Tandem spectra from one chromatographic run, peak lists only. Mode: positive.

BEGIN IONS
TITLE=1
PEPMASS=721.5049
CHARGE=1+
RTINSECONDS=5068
95.0863 35
123.0402 30
146.9807 31
181.0833 42
184.0729 999
185.0766 74
469.1962 66
595.3298 42
601.5186 35
623.4987 38
END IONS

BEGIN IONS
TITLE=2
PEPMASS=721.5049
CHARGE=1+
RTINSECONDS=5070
184.0696 265
595.5682 190
597.7407 235
623.6924 329
633.6527 183
661.5928 453
685.5569 131
702.7826 256
703.7190 999
704.6674 278
END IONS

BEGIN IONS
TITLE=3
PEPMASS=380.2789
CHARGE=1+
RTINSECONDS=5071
293.2929 130
320.2713 231
321.2502 319
322.2233 170
323.1974 118
337.2488 114
338.2385 113
345.2551 135
362.2950 999
363.3450 685
END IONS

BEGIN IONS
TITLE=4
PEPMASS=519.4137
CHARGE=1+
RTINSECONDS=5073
387.3016 73
445.3110 60
459.4294 235
461.3960 164
483.4689 64
484.5910 57
501.4939 999
502.4599 191
503.3608 59
511.1263 60
END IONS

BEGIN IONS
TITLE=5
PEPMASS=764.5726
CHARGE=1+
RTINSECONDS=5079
491.4629 92
623.5784 999
624.3624 85
702.8236 85
704.6125 169
705.6492 109
706.6938 122
729.6475 130
746.6893 522
747.6722 389
END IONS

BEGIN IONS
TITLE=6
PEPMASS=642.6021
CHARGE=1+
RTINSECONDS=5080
109.1014 93
168.1348 62
255.2318 138
344.2473 63
349.1736 61
399.2106 83
452.3831 74
474.8415 62
525.5759 138
642.5938 999
END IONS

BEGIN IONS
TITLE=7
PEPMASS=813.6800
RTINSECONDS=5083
184.0051 999
184.9797 24
728.8191 25
751.8793 24
753.6970 52
754.6913 43
755.7769 60
770.5289 22
777.8671 21
795.8312 377
END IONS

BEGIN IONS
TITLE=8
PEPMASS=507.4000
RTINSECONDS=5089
97.1013 551
107.0857 425
109.1008 779
121.1006 449
123.1167 615
243.0163 999
259.0136 442
271.0475 533
466.1574 548
489.4775 569
END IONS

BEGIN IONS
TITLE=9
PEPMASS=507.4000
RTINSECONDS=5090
419.2898 90
433.3880 95
447.3789 325
448.3240 192
449.2962 166
450.2987 80
471.4632 149
477.5182 96
489.4731 999
490.4339 252
END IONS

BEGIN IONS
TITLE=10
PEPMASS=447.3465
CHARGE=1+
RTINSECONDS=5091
99.1208 133
141.1307 673
149.0852 66
289.1180 999
307.1902 327
END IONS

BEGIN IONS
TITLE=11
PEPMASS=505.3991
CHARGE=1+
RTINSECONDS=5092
417.4553 241
429.4344 104
431.3260 108
445.1696 276
446.1922 167
447.2778 238
462.7436 105
487.4789 999
488.4131 345
497.2147 192
END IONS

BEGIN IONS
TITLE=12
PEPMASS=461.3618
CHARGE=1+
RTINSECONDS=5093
141.1440 653
149.0741 78
155.1022 488
289.1581 999
303.1813 835
307.2643 367
321.3160 268
401.2161 119
403.3976 147
443.4232 196
END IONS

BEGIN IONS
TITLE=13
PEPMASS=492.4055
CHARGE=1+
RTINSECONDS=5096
289.2451 105
391.4737 102
432.4135 153
433.3962 358
434.3777 419
447.4549 999
457.4285 152
474.4077 986
475.4089 962
483.8902 99
END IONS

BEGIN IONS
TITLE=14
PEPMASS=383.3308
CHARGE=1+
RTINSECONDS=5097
247.2375 243
301.2195 132
309.1501 88
323.2089 353
324.2384 83
325.2239 152
327.1428 477
347.1923 105
365.3065 999
366.2874 260
END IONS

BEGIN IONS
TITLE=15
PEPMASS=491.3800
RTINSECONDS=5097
95.0853 420
97.1011 430
109.1011 570
111.1174 419
123.0412 412
179.0281 558
224.9776 981
269.1346 517
417.2187 999
467.1501 386
END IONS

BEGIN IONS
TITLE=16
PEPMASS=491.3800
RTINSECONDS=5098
417.4047 85
431.5070 244
432.4193 136
433.4006 241
435.3953 94
447.4543 105
448.4856 104
450.2842 102
473.5327 999
474.4828 484
END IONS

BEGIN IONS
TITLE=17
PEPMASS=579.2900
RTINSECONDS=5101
239.2608 82
267.3221 85
301.1797 999
519.4037 76
521.3714 72
560.5884 85
561.5345 240
562.5745 89
570.9790 39
571.6143 33
END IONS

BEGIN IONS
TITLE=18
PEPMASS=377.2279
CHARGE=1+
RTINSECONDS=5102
195.2472 150
247.1219 112
289.3441 94
317.2339 270
318.0399 156
319.2904 257
341.4211 184
345.3532 419
359.3910 999
360.2685 235
END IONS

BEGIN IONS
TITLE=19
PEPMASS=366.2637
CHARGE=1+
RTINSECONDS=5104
280.7921 61
307.2580 198
308.2622 92
309.2418 134
324.2217 95
325.2829 59
330.3703 102
348.3618 999
349.3974 942
350.2272 67
END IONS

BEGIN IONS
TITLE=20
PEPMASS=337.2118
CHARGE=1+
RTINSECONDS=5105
177.1462 93
179.0565 80
223.2281 72
249.3000 171
277.2063 417
279.2774 159
295.3021 115
302.3188 68
319.2847 999
320.3113 138
END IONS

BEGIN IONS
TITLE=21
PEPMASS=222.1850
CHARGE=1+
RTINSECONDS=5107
152.0246 111
162.1382 210
163.0558 244
164.0893 236
180.1233 524
182.0600 178
194.2160 143
204.1810 999
205.1224 692
207.0598 250
END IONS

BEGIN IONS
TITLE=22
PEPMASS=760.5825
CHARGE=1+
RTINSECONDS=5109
184.0794 999
281.1199 119
282.1232 51
283.1319 53
431.2546 49
503.2414 81
505.2180 156
700.6920 77
742.7339 258
743.7341 199
END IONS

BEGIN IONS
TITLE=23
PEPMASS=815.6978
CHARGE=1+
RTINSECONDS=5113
184.0465 999
184.9517 61
753.9329 33
755.6122 56
757.5676 54
771.9745 23
797.7764 327
798.6576 41
END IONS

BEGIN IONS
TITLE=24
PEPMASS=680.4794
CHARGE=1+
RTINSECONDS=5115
595.5806 87
620.4611 116
621.4873 95
622.5802 185
623.4944 80
624.5826 300
645.6481 87
662.0121 115
662.6614 999
663.7332 647
END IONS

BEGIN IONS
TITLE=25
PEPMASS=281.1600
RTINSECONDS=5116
149.1574 100
150.0803 101
151.0509 184
205.1619 224
206.1859 445
207.1180 999
221.1753 103
245.2805 104
263.2478 625
264.2636 80
END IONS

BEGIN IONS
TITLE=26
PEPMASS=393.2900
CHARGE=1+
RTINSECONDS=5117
114.1304 227
149.0223 532
150.0224 560
151.0255 385
280.2456 599
281.2086 716
333.3454 422
335.2582 313
375.3454 999
376.4076 622
END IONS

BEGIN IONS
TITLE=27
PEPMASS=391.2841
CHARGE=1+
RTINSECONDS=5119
113.0688 349
149.0511 999
167.0456 190
261.1242 204
279.2215 942
373.3940 23
END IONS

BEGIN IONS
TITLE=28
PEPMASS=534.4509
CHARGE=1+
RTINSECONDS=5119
135.1326 515
360.9723 602
388.6878 579
414.8314 689
442.8390 572
474.8742 999
END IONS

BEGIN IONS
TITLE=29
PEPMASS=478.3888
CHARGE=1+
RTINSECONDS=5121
391.4198 260
404.3721 100
418.3521 232
419.2429 247
420.3683 141
421.5186 108
433.5088 137
442.4071 104
460.4503 823
461.3453 999
END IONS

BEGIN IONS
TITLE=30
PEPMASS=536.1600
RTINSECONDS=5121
149.0447 480
221.0834 104
281.0509 795
299.0614 999
341.0182 105
344.9755 151
359.0272 151
415.0367 518
417.8561 147
476.8696 288
END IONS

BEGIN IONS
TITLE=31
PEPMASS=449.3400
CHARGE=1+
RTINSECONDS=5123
141.1093 758
142.1719 567
143.1742 310
289.2676 455
290.3384 999
291.3025 741
308.3256 315
309.3716 456
431.4383 596
432.4000 349
END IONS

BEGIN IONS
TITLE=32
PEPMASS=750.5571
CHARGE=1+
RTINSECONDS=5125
364.2889 569
390.4199 509
626.7900 709
652.8228 370
663.6343 212
690.7400 199
692.6489 278
715.7533 134
732.7065 999
733.7684 587
END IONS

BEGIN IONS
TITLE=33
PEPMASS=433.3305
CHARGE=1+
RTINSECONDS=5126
98.9842 999
149.0230 137
154.1194 37
208.9528 135
210.9496 177
END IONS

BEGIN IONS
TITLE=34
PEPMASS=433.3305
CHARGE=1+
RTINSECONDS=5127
99.1009 189
127.1245 629
141.1351 697
275.1789 999
289.1964 925
307.3143 200
321.0258 816
323.0199 493
415.4010 450
416.3431 320
END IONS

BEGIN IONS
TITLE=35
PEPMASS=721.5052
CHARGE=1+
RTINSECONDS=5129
95.0858 31
137.0565 23
146.9827 25
181.0840 39
184.0732 999
185.0770 100
469.1934 42
533.3824 43
595.3392 32
623.5076 33
END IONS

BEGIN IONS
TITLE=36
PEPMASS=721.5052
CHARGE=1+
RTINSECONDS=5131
184.0090 417
595.5461 377
597.7031 256
623.5986 337
660.8005 243
661.6450 514
663.5519 295
702.8523 439
703.7062 999
704.6611 465
END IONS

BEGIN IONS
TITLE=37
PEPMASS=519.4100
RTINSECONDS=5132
109.1011 645
123.1166 685
181.0831 698
195.0985 999
253.1412 666
255.1211 978
311.1800 507
313.1601 609
327.1813 565
445.2422 462
END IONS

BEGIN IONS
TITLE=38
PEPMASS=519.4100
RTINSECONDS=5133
255.2047 88
311.3692 81
313.0914 80
443.4981 66
445.3611 244
459.4488 261
461.3557 327
483.5530 98
501.5349 999
502.5033 161
END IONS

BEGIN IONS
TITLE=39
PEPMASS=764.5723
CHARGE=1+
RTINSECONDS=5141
184.1783 159
493.6630 153
623.6222 999
640.8789 114
704.7383 211
705.7407 150
706.6919 121
721.6997 123
746.6426 614
747.6614 419
END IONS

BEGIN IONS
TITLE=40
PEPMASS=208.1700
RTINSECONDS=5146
166.0861 5
166.1224 10
166.1587 6
190.1582 11
208.1693 999
END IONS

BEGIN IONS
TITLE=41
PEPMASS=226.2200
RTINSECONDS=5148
151.1933 46
155.2029 84
166.1888 999
167.1917 180
170.1495 24
180.9187 122
185.0832 111
186.0638 42
208.2569 583
209.2061 271
END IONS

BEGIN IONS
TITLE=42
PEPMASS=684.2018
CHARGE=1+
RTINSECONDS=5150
149.0446 310
221.0838 353
225.0425 307
239.0948 184
285.0092 214
341.0175 646
355.0694 547
359.0278 999
429.0877 325
552.6064 921
END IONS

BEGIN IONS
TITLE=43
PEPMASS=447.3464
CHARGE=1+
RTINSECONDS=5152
141.0883 684
149.0071 53
289.1536 999
307.2324 280
END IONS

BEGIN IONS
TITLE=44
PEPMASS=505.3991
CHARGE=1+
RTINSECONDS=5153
408.4702 89
417.1824 95
446.3998 114
447.3136 100
461.3410 85
475.8267 117
487.5831 999
488.3888 330
489.3121 87
497.4513 86
END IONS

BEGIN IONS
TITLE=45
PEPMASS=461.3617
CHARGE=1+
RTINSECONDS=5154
99.0787 341
155.1770 569
289.2391 999
303.2179 840
307.2502 448
321.2502 380
401.4044 142
403.3125 142
443.4310 326
444.4875 136
END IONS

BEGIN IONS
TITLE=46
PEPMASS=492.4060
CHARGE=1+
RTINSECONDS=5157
405.2116 103
432.3252 351
433.1875 251
434.3199 200
435.2731 125
447.4270 999
456.4309 93
457.3349 180
474.4295 769
475.4746 864
END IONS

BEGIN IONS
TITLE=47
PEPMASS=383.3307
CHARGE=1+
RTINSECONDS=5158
163.2104 101
247.2366 359
301.3324 172
309.2716 104
323.2558 314
325.3031 200
327.1032 454
328.1909 114
365.3519 999
366.2701 218
END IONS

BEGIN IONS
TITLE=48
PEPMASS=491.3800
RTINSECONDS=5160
109.1011 940
111.1172 563
123.0411 631
191.1798 625
224.9776 999
269.1366 823
403.1961 884
409.1994 550
417.2135 824
473.4854 731
END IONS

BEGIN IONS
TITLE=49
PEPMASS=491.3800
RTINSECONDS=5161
403.3928 162
431.3234 512
432.2523 119
433.3175 320
435.3455 175
449.8327 98
455.4204 136
473.4353 999
474.4819 285
483.0531 181
END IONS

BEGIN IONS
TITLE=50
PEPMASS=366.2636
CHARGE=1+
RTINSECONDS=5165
306.2597 162
307.2195 225
308.2063 127
309.1841 289
320.3001 147
323.1457 113
324.2467 205
331.3472 213
348.3396 999
349.3548 842
END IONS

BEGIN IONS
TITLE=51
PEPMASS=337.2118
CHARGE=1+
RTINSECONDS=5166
179.1399 134
237.2790 116
249.1375 124
277.2286 642
278.2157 99
279.1660 210
295.2599 156
301.3584 136
319.2506 999
320.2150 154
END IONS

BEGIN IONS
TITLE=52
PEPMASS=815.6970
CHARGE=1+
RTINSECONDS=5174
183.9957 999
185.0589 40
755.8278 58
757.7708 45
780.2411 21
797.8093 391
798.7722 54
END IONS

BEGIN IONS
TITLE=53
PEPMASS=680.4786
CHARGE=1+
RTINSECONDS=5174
109.1007 188
133.0859 364
311.2983 197
494.2509 305
496.2783 187
507.1937 183
549.3068 229
550.3162 999
606.3781 950
662.4465 302
END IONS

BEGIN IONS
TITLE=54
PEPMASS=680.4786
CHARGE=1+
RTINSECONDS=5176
561.4706 46
595.5511 48
620.5415 182
621.6905 110
622.5267 78
624.5203 199
645.0529 90
645.9097 86
662.6264 999
663.6857 725
END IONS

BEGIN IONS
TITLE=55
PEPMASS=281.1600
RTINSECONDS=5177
149.0748 78
150.0030 118
151.0372 146
204.9945 222
206.0841 359
207.0597 999
221.1781 103
245.1790 90
263.2001 479
264.1366 111
END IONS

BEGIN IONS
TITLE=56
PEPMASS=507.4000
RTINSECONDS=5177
95.0849 503
109.1011 650
111.1173 441
141.0912 423
151.1464 505
165.8710 442
225.9224 445
243.0163 999
259.8386 450
271.0469 599
END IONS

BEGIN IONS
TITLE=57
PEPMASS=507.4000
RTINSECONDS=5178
352.8438 74
433.3629 68
445.4330 74
447.3819 279
448.1995 128
449.3425 193
461.3400 75
471.5011 102
489.5055 999
490.4902 275
END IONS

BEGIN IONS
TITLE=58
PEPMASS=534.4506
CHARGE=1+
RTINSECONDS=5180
95.9501 531
106.9456 678
123.9368 610
137.1700 584
142.8323 548
183.0223 644
225.0804 601
245.0346 655
397.1244 635
474.8744 999
END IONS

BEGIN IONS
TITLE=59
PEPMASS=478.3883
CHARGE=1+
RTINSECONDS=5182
343.1553 77
364.2719 73
391.4125 264
418.4165 217
420.5145 102
421.3385 66
433.4767 108
443.4528 163
460.4225 752
461.4203 999
END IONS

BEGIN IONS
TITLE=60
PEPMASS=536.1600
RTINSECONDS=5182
149.0448 479
167.0554 108
221.0835 112
281.0510 857
299.0616 999
344.9762 171
359.0285 138
415.0366 621
417.8569 174
476.8694 324
END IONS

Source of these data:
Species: Mus musculus; MERS coronavirus
Instrument: LTQ Orbitrap Velos
Sample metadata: method: lipidomics LC-MS/MS positive mode, LTQ Orbitrap Velos, HSS T3; treatment: icMERS-CoV MA1 infection, 5x10^6 pfu; strain: C57BL/6J-hDPP4; dose: 5x10^6 pfu; material: lung; time: day 4
Dataset: Mouse lung lipidome response to an icMERS coronavirus MM001
